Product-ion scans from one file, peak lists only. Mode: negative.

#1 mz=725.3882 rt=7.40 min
725.388, 100

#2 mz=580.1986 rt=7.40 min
78.959, 24 | 115.921, 7 | 152.996, 5 | 179.892, 7 | 180.900, 5 | 196.895, 10 | 233.927, 6 | 250.930, 5 | 255.233, 3 | 580.200, 100

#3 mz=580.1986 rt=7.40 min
78.959, 19 | 196.895, 9 | 580.199, 100

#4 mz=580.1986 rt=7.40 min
78.959, 18 | 196.895, 9 | 580.199, 100

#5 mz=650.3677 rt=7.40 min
650.368, 100

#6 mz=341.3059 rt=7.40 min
341.306, 100

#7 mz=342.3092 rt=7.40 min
341.306, 100 | 342.309, 24

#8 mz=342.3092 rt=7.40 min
296.304, 5 | 342.310, 100

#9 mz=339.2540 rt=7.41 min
295.264, 73 | 339.254, 100

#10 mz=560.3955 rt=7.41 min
560.396, 100

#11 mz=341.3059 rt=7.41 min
295.300, 5 | 341.306, 100

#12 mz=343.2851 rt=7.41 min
72.993, 41 | 343.285, 100

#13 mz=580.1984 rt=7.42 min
580.199, 100

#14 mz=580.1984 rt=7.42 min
96.970, 10 | 125.097, 13 | 152.996, 79 | 154.000, 10 | 187.098, 38 | 188.101, 19 | 255.233, 74 | 256.236, 100 | 323.090, 9 | 392.229, 14

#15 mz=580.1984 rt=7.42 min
78.959, 19 | 115.921, 6 | 152.996, 5 | 179.892, 5 | 180.900, 4 | 196.895, 9 | 233.926, 5 | 250.929, 6 | 580.199, 100

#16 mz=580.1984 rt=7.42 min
78.959, 18 | 115.921, 6 | 152.996, 5 | 179.892, 6 | 196.895, 9 | 233.927, 5 | 250.930, 6 | 580.199, 100

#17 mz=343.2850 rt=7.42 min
72.993, 17 | 343.285, 100

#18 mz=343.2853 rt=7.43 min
72.993, 18 | 343.285, 100

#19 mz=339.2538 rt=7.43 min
295.265, 74 | 339.254, 100

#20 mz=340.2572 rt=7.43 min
339.254, 100 | 340.257, 21

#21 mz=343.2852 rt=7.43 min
72.993, 17 | 343.286, 100

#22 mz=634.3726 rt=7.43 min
634.372, 100

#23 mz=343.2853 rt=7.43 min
343.285, 100

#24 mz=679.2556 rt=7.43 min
679.255, 100

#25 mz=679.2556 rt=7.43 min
78.959, 32 | 178.885, 8 | 179.892, 4 | 180.900, 6 | 196.895, 100 | 607.461, 2 | 661.247, 2 | 679.256, 16

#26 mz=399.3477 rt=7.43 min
399.348, 100

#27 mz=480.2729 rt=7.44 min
300.262, 12 | 480.273, 100

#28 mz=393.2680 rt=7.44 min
393.268, 100

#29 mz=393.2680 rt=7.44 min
94.981, 11 | 393.269, 100

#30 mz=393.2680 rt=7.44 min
106.981, 23 | 393.268, 100
